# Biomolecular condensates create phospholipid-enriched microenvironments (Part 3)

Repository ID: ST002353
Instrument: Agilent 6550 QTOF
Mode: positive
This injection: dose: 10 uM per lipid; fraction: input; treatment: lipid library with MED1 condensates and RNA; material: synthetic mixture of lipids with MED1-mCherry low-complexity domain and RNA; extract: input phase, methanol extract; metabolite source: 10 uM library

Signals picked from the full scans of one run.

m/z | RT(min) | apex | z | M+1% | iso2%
165.091 | 19.29 | 5.1e3 | - | - | -
261.242 | 19.30 | 6.3e3 | - | - | -
338.342 | 19.30 | 5.6e3 | - | - | -
177.088 | 19.32 | 8.5e3 | - | - | -
138.091 | 19.37 | 1.5e4 | - | - | -
345.116 | 19.39 | 2.0e4 | - | - | -
342.227 | 19.39 | 7.7e3 | - | - | -
235.132 | 19.39 | 7.1e3 | - | - | -
285.171 | 19.44 | 6.7e3 | - | - | -
269.247 | 19.45 | 7.1e3 | - | - | -
291.266 | 19.54 | 9.1e3 | - | - | -
407.073 | 19.57 | 9.1e3 | - | - | -
269.174 | 19.57 | 8.9e3 | - | - | -
313.196 | 19.59 | 7.2e3 | - | - | -
241.216 | 19.60 | 8.4e3 | - | - | -
219.174 | 19.62 | 7.4e3 | - | - | -
332.953 | 19.67 | 6.7e3 | - | - | -
265.179 | 19.70 | 9.4e3 | - | - | -
309.170 | 19.73 | 8.5e3 | - | - | -
277.251 | 19.78 | 9.2e3 | - | - | -
313.236 | 19.78 | 7.9e3 | - | - | -
257.176 | 19.78 | 7.9e3 | - | - | -
342.226 | 19.78 | 7.6e3 | - | - | -
121.051 | 19.80 | 9.8e3 | - | - | -
323.185 | 19.83 | 9.3e3 | - | - | -
209.080 | 19.83 | 7.8e3 | - | - | -
332.103 | 19.85 | 1.4e4 | - | - | -
227.159 | 19.88 | 8.6e3 | - | - | -
205.086 | 19.88 | 7.8e3 | - | - | -
331.188 | 19.91 | 9.3e3 | - | - | -
219.173 | 19.91 | 7.3e3 | - | - | -
163.039 | 19.93 | 7.5e3 | - | - | -
285.206 | 19.95 | 6.5e3 | - | - | -
327.209 | 19.96 | 1.2e4 | - | - | -
291.195 | 20.00 | 7.2e3 | - | - | -
269.247 | 20.00 | 6.8e3 | - | - | -
285.171 | 20.02 | 7.4e3 | - | - | -
255.232 | 20.02 | 7.0e3 | - | - | -
247.094 | 20.08 | 6.6e3 | - | - | -
209.080 | 20.11 | 6.3e3 | - | - | -
227.200 | 20.13 | 8.5e3 | - | - | -
303.199 | 20.15 | 6.7e3 | - | - | -
121.051 | 20.16 | 7.9e3 | - | - | -
171.137 | 20.16 | 7.0e3 | - | - | -
241.216 | 20.18 | 7.6e3 | - | - | -
327.999 | 20.18 | 7.5e3 | - | - | -
291.264 | 20.20 | 9.2e3 | - | - | -
220.142 | 20.23 | 6.7e3 | - | - | -
163.039 | 20.26 | 8.4e3 | - | - | -
171.136 | 20.28 | 8.0e3 | - | - | -
342.227 | 20.31 | 7.8e3 | - | - | -
269.174 | 20.33 | 8.8e3 | - | - | -
332.954 | 20.34 | 7.0e3 | - | - | -
385.091 | 20.36 | 1.2e4 | - | - | -
255.158 | 20.36 | 6.6e3 | - | - | -
257.175 | 20.39 | 8.3e3 | - | - | -
341.198 | 20.41 | 7.8e3 | - | - | -
247.094 | 20.45 | 7.4e3 | - | - | -
215.128 | 20.49 | 1.0e4 | - | - | -
247.093 | 20.59 | 7.1e3 | - | - | -
265.253 | 20.68 | 1.1e4 | - | - | -
163.039 | 20.78 | 8.1e3 | - | - | -
236.172 | 20.81 | 8.3e3 | - | - | -
313.195 | 20.82 | 8.4e3 | - | - | -
291.264 | 20.88 | 8.9e3 | - | - | -
236.172 | 21.01 | 8.8e3 | - | - | -
352.154 | 21.29 | 3.9e4 | - | - | -
269.174 | 21.30 | 8.1e3 | - | - | -
265.180 | 21.32 | 8.7e3 | - | - | -
327.212 | 21.49 | 9.8e3 | - | - | -
215.128 | 21.62 | 9.8e3 | - | - | -
367.172 | 21.64 | 1.7e4 | - | - | -
327.205 | 21.75 | 9.7e3 | - | - | -
379.182 | 21.77 | 1.6e4 | - | - | -
461.358 | 21.79 | 1.3e4 | - | - | -
267.158 | 21.82 | 1.1e4 | - | - | -
327.205 | 21.97 | 1.1e4 | - | - | -
165.090 | 21.97 | 9.4e3 | - | - | -
328.212 | 21.98 | 1.0e4 | - | - | -
427.280 | 22.10 | 1.3e4 | - | - | -
132.065 | 22.20 | 1.8e4 | - | - | -
215.128 | 22.23 | 1.1e4 | - | - | -
163.038 | 22.23 | 9.5e3 | - | - | -
265.252 | 22.25 | 1.0e4 | - | - | -
327.210 | 22.35 | 1.1e4 | - | - | -
215.127 | 22.40 | 1.2e4 | - | - | -
265.253 | 22.43 | 9.9e3 | - | - | -
327.204 | 22.50 | 1.2e4 | - | - | -
267.157 | 22.64 | 1.1e4 | - | - | -
163.038 | 22.71 | 1.0e4 | - | - | -
141.090 | 22.86 | 1.1e4 | - | - | -
313.195 | 22.86 | 1.1e4 | - | - | -
367.222 | 22.89 | 2.5e4 | - | - | -
513.944 | 22.93 | 1.3e4 | - | - | -
353.239 | 22.94 | 2.9e4 | - | - | -
314.983 | 22.96 | 1.7e4 | - | - | -
315.982 | 22.96 | 1.1e4 | - | - | -
367.256 | 22.98 | 1.1e4 | - | - | -
371.249 | 22.99 | 3.8e4 | - | - | -
328.211 | 22.99 | 1.5e4 | - | - | -
